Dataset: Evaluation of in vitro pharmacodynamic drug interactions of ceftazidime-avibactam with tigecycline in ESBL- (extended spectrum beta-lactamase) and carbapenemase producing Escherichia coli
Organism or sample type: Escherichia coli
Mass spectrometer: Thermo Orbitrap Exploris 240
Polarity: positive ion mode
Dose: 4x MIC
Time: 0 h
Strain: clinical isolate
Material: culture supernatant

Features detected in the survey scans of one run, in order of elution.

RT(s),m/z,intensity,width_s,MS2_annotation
1,116.0704,2.4e7,3,
3,122.0810,1.3e7,4,
8,116.0704,2.3e7,6,
11,122.0809,1.6e7,6,
12,116.0704,2.4e7,11,
14,122.0809,1.3e7,5,
15,116.0705,2.3e7,4,
19,116.0704,2.4e7,10,
25,116.0705,2.4e7,9,
35,116.0704,2.3e7,5,
35,122.0810,1.5e7,10,
38,116.0705,2.4e7,13,
45,663.4528,2.0e7,8,
45,296.2581,1.3e7,7,C18H34NO2+
46,326.3778,1.3e7,6,C22H48N+
49,370.2698,1.3e7,4,
49,304.2996,1.0e7,6,C21H38N [M]+
49,340.2228,8.0e6,5,
50,227.1753,7.9e6,5,C12H23N2O2+
51,439.2911,1.1e8,3,C22H39N4O5+
51,211.1439,2.1e7,6,C11H19N2O2+
51,427.2913,1.0e7,3,C21H39N4O5+
51,491.2860,8.6e6,4,C25H39N4O6+
51,342.2020,4.1e7,12,C16H28N3O5+
51,356.2177,1.2e7,5,C17H30N3O5+
51,197.1282,1.0e7,12,
54,100.0755,1.7e7,3,
55,275.2074,1.3e7,8,
56,195.1126,9.9e6,13,C10H15N2O2+
57,132.1017,8.0e6,40,C6H14NO2+
58,100.0755,3.6e7,7,
60,344.2538,9.2e7,7,
60,342.2382,8.3e7,7,
60,685.4844,1.5e7,5,
60,687.5005,1.0e7,6,
61,671.4691,1.1e7,6,
62,245.1856,1.7e8,13,
62,328.2226,6.3e7,11,
63,279.1699,2.5e7,13,
64,316.2227,2.0e7,19,
65,116.0704,2.1e7,4,
65,122.0810,1.6e7,21,
66,100.0755,4.6e7,7,
68,100.0756,4.0e7,3,
71,100.0756,3.7e7,9,
73,116.0705,2.4e7,10,
77,122.0810,1.6e7,5,
80,116.0704,2.3e7,17,
82,100.0755,2.8e7,4,
87,100.0756,3.4e7,4,
89,251.1500,8.4e7,21,
92,271.2014,4.1e7,4,C14H27N2O3+
92,241.1546,1.4e7,5,C12H21N2O3+
93,257.1857,6.0e7,4,C13H25N2O3+
93,100.0755,4.3e7,6,
93,305.1857,2.0e7,4,C17H25N2O3+
93,227.1389,1.8e7,5,C11H19N2O3+
93,158.1174,1.3e7,5,C8H16NO2+
94,291.1700,1.7e7,4,C16H23N2O3+
94,172.0425,1.1e7,6,C7H10NO2S+
94,354.2385,1.1e7,5,C18H32N3O4+
94,289.1580,8.6e6,3,C13H25N2O3S+
95,100.0756,8.8e7,5,
97,116.0705,2.0e7,6,
99,359.1810,7.8e6,5,C16H27N2O7+
100,340.2229,9.4e6,4,
101,342.2022,1.8e8,3,C16H28N3O5+
101,683.3967,7.1e7,3,
101,255.1703,3.1e7,4,C13H23N2O3+
101,321.1808,2.6e7,4,C17H25N2O4+
101,356.2179,2.5e7,4,
101,376.1866,2.0e7,4,
101,584.3286,1.9e7,3,
101,259.1652,1.6e7,4,C12H23N2O4+
101,118.0862,1.5e7,5,C5H12NO2+
101,374.1745,1.4e7,3,C16H28N3O5S+
101,316.1290,1.3e7,3,
101,277.1181,1.2e7,3,C14H17N2O4+
101,307.1652,1.2e7,4,C16H23N2O4+
101,132.1018,1.2e7,43,C6H14NO2+
101,386.2285,9.7e6,4,
101,439.2551,9.5e6,3,C21H35N4O6+
101,261.1232,8.7e6,5,C14H17N2O3+
101,183.0916,8.4e6,3,
102,586.3805,1.7e7,4,
102,392.2543,1.4e7,4,
102,155.0814,1.2e7,4,
102,358.2699,1.2e7,4,
102,489.3068,1.2e7,4,C26H41N4O5+
102,343.2954,8.2e6,3,C19H39N2O3+
103,245.0954,2.7e7,4,
103,181.0971,1.2e7,4,C9H13N2O2+
103,489.2737,8.3e6,5,
105,441.3069,9.8e7,14,
105,199.1076,1.3e7,7,C9H15N2O3+
108,385.1967,1.3e7,16,
111,289.1544,2.9e7,7,C16H21N2O3+
111,88.1119,9.2e6,5,C5H14N+
112,122.0810,1.4e7,19,
112,245.0953,1.7e7,6,
115,116.0705,2.6e7,24,
116,241.1546,1.7e7,10,C12H21N2O3+
117,485.2601,5.7e7,8,
117,243.1338,5.6e7,9,
121,122.0810,1.3e7,12,
125,376.2228,8.8e6,10,
125,344.2540,2.9e8,10,
125,687.5007,5.0e7,7,
125,116.0705,3.5e7,20,
125,594.3967,9.6e6,9,
126,227.1753,1.5e7,10,C12H23N2O2+
126,86.0963,8.8e6,40,C5H12N+
127,572.4011,9.9e6,12,
128,685.4850,3.2e7,11,
132,122.0810,1.2e7,6,
133,342.2383,2.6e8,11,
133,683.4691,2.3e7,8,
136,279.1700,1.5e8,8,
136,136.0616,2.0e7,4,C5H6N5+
136,122.0810,1.4e7,30,
139,371.1810,1.4e7,23,
143,116.0705,2.2e7,20,
143,427.2911,1.8e7,11,C21H39N4O5+
146,615.3589,1.1e7,10,
147,313.1543,1.3e7,9,Phe-Phe; C18H20N2O3 [M+H]+
148,86.0963,1.9e7,14,C5H12N+
149,245.1857,6.4e8,14,
150,275.1388,1.1e7,9,C15H19N2O3+
150,99.0915,1.0e7,5,
153,330.2384,9.6e6,13,
154,439.2911,7.8e7,26,C22H39N4O5+
154,413.2756,2.4e7,12,C20H37N4O5+
157,245.1857,4.1e8,7,
158,137.0456,1.0e7,6,
159,86.0963,1.5e7,6,C5H12N+
163,328.2227,2.4e8,17,
163,655.4379,1.7e7,13,
167,369.1653,1.4e7,21,C17H25N2O7+
169,279.1699,1.7e8,10,
175,251.1500,2.5e8,50,
175,116.0705,2.0e7,16,
175,471.2446,9.5e6,23,C21H35N4O8+
176,122.0810,1.2e7,8,
178,491.2860,2.2e7,14,C25H39N4O6+
180,116.0705,2.1e7,12,
181,394.2335,2.8e7,11,
182,265.1544,1.4e8,12,C14H21N2O3+
186,114.0661,2.7e7,6,
187,104.1069,1.6e7,8,Choline; C5H14NO [M]+
190,114.0661,2.7e7,7,
190,116.0705,2.1e7,4,
192,104.1069,3.7e7,6,C5H14NO+
192,122.0810,1.2e7,16,
192,314.2072,7.8e6,19,
193,263.1421,6.5e7,13,C11H23N2O3S+
196,104.1068,6.6e7,7,Choline; C5H14NO [M]+
197,269.1064,4.1e7,21,C11H17N4O2S+
197,86.0963,8.4e6,9,C5H12N+
203,116.0705,2.4e7,34,
203,122.0810,1.2e7,21,
204,544.3698,1.1e7,24,
209,403.1497,9.0e6,18,C20H23N2O7+
211,72.0806,1.3e7,11,
212,104.1068,1.6e8,9,
212,316.2226,1.1e8,19,
212,546.3856,1.4e7,19,
212,522.4219,8.6e6,6,
212,631.4379,8.5e6,15,
213,199.1440,1.0e7,19,C10H19N2O2+
215,104.1068,1.6e8,7,
217,336.1914,2.5e7,15,
218,72.0806,1.8e7,17,
219,237.1343,1.3e7,45,
220,247.1075,9.5e6,14,C13H15N2O3+
222,231.1700,9.3e8,21,C11H23N2O3+
223,270.1921,2.7e8,12,C12H24N5O2+
223,235.1186,7.7e7,32,C11H15N4O2+
223,86.0963,2.1e7,25,C5H12N+
224,130.0973,1.5e7,8,C5H12N3O+
224,70.0650,9.8e6,10,
232,314.2071,4.1e7,16,
232,304.1765,2.0e7,11,
232,122.0810,1.2e7,11,
236,132.1017,3.7e7,10,C6H14NO2+
236,116.0705,2.1e7,9,
241,326.2071,2.0e7,38,C16H28N3O4+
242,116.0705,2.0e7,6,
242,510.3280,1.4e7,22,
242,122.0810,1.2e7,8,
247,70.0650,7.7e6,4,
249,265.1543,8.6e7,16,Valylphenylalanine; C14H20N2O3 [M+H]+
249,116.0704,1.9e7,6,
250,263.1422,3.1e7,14,C11H23N2O3S+
250,360.1915,1.0e7,43,
253,229.1465,1.2e7,11,
254,70.0650,1.2e7,8,
254,70.0637,7.8e6,9,
255,394.2333,2.2e7,15,
256,229.1543,1.7e9,14,
256,230.1515,1.3e7,22,
257,622.3799,1.2e7,14,C31H52N5O8+
257,132.1017,7.3e7,21,C6H14NO2+
257,229.1603,1.3e7,24,
258,70.0650,1.2e7,19,
258,276.1703,1.2e7,13,C15H22N3O2+
259,166.0862,2.7e7,5,
259,229.1484,1.5e7,7,
259,229.1473,1.3e7,18,
259,70.0638,1.1e7,14,
261,86.0963,3.1e7,38,C5H12N+
262,132.1017,8.8e7,5,
264,514.3228,3.0e7,17,C24H44N5O7+
264,560.3645,2.3e7,25,
264,470.2968,1.5e7,16,C22H40N5O6+
265,86.0963,3.8e7,4,C5H12N+
267,132.1017,1.5e8,8,C6H14NO2+
267,242.1860,1.5e8,10,C12H24N3O2+
268,573.3961,1.2e7,9,
270,86.0963,5.3e7,5,C5H12N+
270,120.0806,2.2e7,7,C8H10N+
271,231.1125,1.7e7,8,
271,332.2176,5.1e7,21,C15H30N3O5+
271,116.0704,2.1e7,9,
274,122.0810,1.1e7,11,
275,132.1017,1.8e8,8,C6H14NO2+
275,86.0963,6.6e7,6,C5H12N+
276,295.1647,1.5e8,14,C15H23N2O4+
277,86.0963,6.5e7,3,C5H12N+
277,249.1265,1.7e7,16,C10H21N2O3S+
278,116.0704,2.1e7,10,
280,132.1018,1.8e8,4,
283,120.0806,1.3e8,5,C8H10N+
284,594.3488,1.9e7,15,
284,70.0640,9.9e6,16,
285,263.1387,1.1e9,16,
285,86.0963,8.2e7,9,C5H12N+
285,172.1062,1.3e7,16,
286,120.0806,1.5e8,9,C8H10N+
287,166.0860,6.0e8,16,C9H12NO2+
288,132.1017,2.9e8,9,
288,263.1297,9.9e6,10,
288,70.0650,8.8e6,17,
289,304.1763,1.9e8,11,
289,166.0887,1.4e7,6,
290,86.0963,1.3e8,3,C5H12N+
294,231.1126,1.0e7,9,
295,86.0963,2.3e8,7,C5H12N+
295,116.0705,1.9e7,8,
295,87.0996,1.3e7,5,
297,133.1050,5.2e7,8,
298,86.0963,3.3e8,6,C5H12N+
298,256.1766,3.0e8,9,C11H22N5O2+
298,132.1046,8.6e6,11,
298,116.0705,2.3e7,7,
299,86.0962,3.2e8,4,C5H12N+
301,132.1017,8.8e8,16,C6H14NO2+
301,133.1050,5.5e7,6,
301,329.1492,4.6e7,11,
301,139.1189,9.8e6,17,
302,122.0810,1.1e7,31,
303,86.0963,3.1e8,7,C5H12N+
304,254.1609,3.9e8,12,C11H20N5O2+
304,371.2286,1.2e7,18,C17H31N4O5+
308,133.1050,3.3e7,20,
309,215.1388,3.8e7,16,C10H19N2O3+
311,260.1425,1.9e7,9,C11H22N3O2S+
313,276.1703,1.4e8,9,C15H22N3O2+
315,86.0963,9.7e7,3,C5H12N+
315,320.1635,4.1e7,10,C13H26N3O4S+
315,360.2126,8.7e6,13,C16H30N3O6+
316,129.1021,9.4e6,10,
318,86.0963,1.1e8,6,C5H12N+
318,301.1292,1.5e7,19,C15H17N4O3+
320,217.1544,1.6e8,10,
320,116.0705,2.1e7,11,
320,122.0810,1.2e7,14,
320,374.2282,1.0e7,15,
320,411.2599,1.0e7,16,
320,72.0806,8.1e6,17,
322,86.0963,1.4e8,8,C5H12N+
324,534.3492,8.7e6,8,
325,228.1703,1.3e8,9,C11H22N3O2+
325,545.3649,3.6e7,6,
325,312.1914,1.8e7,14,
325,311.1023,1.0e7,8,C17H15N2O4+
326,86.0962,1.8e8,4,C5H12N+
327,132.1016,4.1e8,5,
327,318.2018,1.4e8,9,C14H28N3O5+
327,118.0861,3.8e7,6,
327,635.3962,2.6e7,7,
327,356.1578,1.9e7,7,C14H27KN3O5+
327,187.1075,1.5e7,8,C8H15N2O3+
327,159.1126,1.1e7,7,C7H15N2O2+
327,340.1838,8.0e6,9,C14H27N3NaO5+
328,415.2547,2.4e7,15,C19H35N4O6+
328,532.3333,1.6e7,8,
328,543.3493,1.4e7,8,
328,139.1188,1.1e7,11,
329,86.0963,1.8e8,4,C5H12N+
331,86.0963,1.8e8,7,C5H12N+
335,226.1548,1.4e8,13,C11H20N3O2+
336,132.1017,1.6e8,13,C6H14NO2+
337,249.1265,6.1e7,7,C10H20N2O3S [M+H]+
338,295.1648,1.3e8,7,
338,116.0705,2.2e7,10,C5H10NO2+
338,122.0810,1.1e7,13,
340,235.1650,1.5e7,17,
344,254.1609,6.3e7,9,C11H20N5O2+
344,371.2398,3.2e7,9,
345,118.0861,2.4e8,4,
346,70.0647,8.6e6,25,
348,215.1387,7.9e8,5,
348,118.0861,2.1e8,5,
348,332.2177,1.3e7,9,C15H30N3O5+
349,188.0704,2.2e7,8,
349,205.0971,1.2e7,8,Tryptophan; C11H12N2O2 [M+H]+
350,532.3334,9.2e6,7,
351,215.1387,1.1e9,7,
351,122.0810,1.0e7,6,
351,70.0650,9.3e6,6,
353,70.0650,1.1e7,11,
354,295.1649,9.3e6,8,C15H23N2O4+
356,281.1492,7.7e7,7,Tyrosyl-Valine; C14H20N2O4 [M+H]+
356,122.0810,1.1e7,6,
358,146.1174,8.7e6,9,C7H16NO2+
360,150.0581,1.5e8,5,
361,564.3054,1.7e7,13,
362,247.1108,3.1e8,7,
362,350.1740,1.1e8,7,
362,596.2773,2.9e7,6,
362,104.0527,2.2e7,6,C4H10NS+
363,133.0316,5.1e7,6,C5H9O2S+
363,388.1300,9.7e6,7,
365,306.1480,1.8e7,6,C12H24N3O4S+
365,122.0810,1.2e7,6,
365,498.3030,9.6e6,6,C22H40N7O6+
365,156.0720,7.9e6,6,
366,132.1018,4.3e7,6,
366,635.3424,8.4e6,7,
367,150.0582,3.0e8,10,Methionine; C5H11NO2S [M+H]+
367,133.0316,6.4e7,9,C5H9O2S+
367,104.0527,2.9e7,7,C4H10NS+
367,324.1317,9.1e6,6,
368,286.1758,2.8e8,7,
368,571.3443,2.2e7,6,
369,132.1018,4.3e7,6,
369,116.0705,2.3e7,12,
369,122.0810,1.3e7,8,
371,203.1389,1.2e8,10,C9H19N2O3+
371,204.1423,1.0e7,10,
371,489.2371,9.2e6,21,C21H37N4O7S+
373,295.1762,1.1e7,20,C14H23N4O3+
375,374.2284,1.9e7,7,
375,86.0963,1.8e7,31,C5H12N+
377,226.1549,6.2e7,11,C11H20N3O2+
380,115.0865,3.3e7,7,C5H11N2O+
381,237.1231,8.9e7,6,C12H17N2O3+
381,279.1336,1.4e7,22,tyrosyl-proline; C14H18N2O4 [M+H]+
381,286.2123,9.3e6,9,C14H28N3O3+
382,360.2125,1.4e8,6,
382,116.0705,2.6e7,11,
382,342.2021,1.1e7,6,C16H28N3O5+
383,122.0810,1.2e7,17,
384,118.0861,3.8e7,10,
385,233.1493,3.0e8,11,
386,146.0922,1.2e7,5,4-guanidinobutanoic acid; C5H11N3O2 [M+H]+
387,72.0806,4.3e7,10,
387,115.0864,4.2e7,10,C5H11N2O+
388,118.0861,1.0e8,6,
388,392.1847,9.2e6,6,C16H30N3O6S+
388,70.0650,8.8e6,18,
390,72.0806,6.0e7,5,
390,203.1388,4.9e7,6,C9H19N2O3+
390,115.0864,4.5e7,6,C5H11N2O+
393,267.1337,3.1e7,8,C13H19N2O4+
393,394.1969,1.4e7,6,C19H28N3O6+
393,440.2499,1.3e7,7,C20H34N5O6+
393,314.2184,8.0e6,19,C14H28N5O3+
394,72.0807,8.8e7,4,
395,101.0596,3.0e7,3,C5H9O2+
395,100.0756,1.6e7,3,
397,101.0596,5.4e7,5,
398,72.0806,1.6e8,6,
398,100.0756,2.8e7,5,
398,304.1864,2.5e7,6,
399,118.0860,4.1e8,7,
400,116.0705,9.1e7,6,
401,358.1969,2.4e7,6,
401,295.1761,1.4e7,8,C14H23N4O3+
401,86.0963,1.1e7,11,C5H12N+
401,72.0806,1.9e8,4,
401,132.1017,2.3e7,7,
401,130.0860,8.8e6,6,C6H12NO2+
401,73.0840,8.5e6,7,
402,70.0650,5.4e7,4,
403,118.0860,2.5e8,6,
403,72.0806,1.6e8,6,
405,70.0650,9.4e7,3,
406,116.0703,1.0e9,6,
407,70.0650,1.4e8,4,
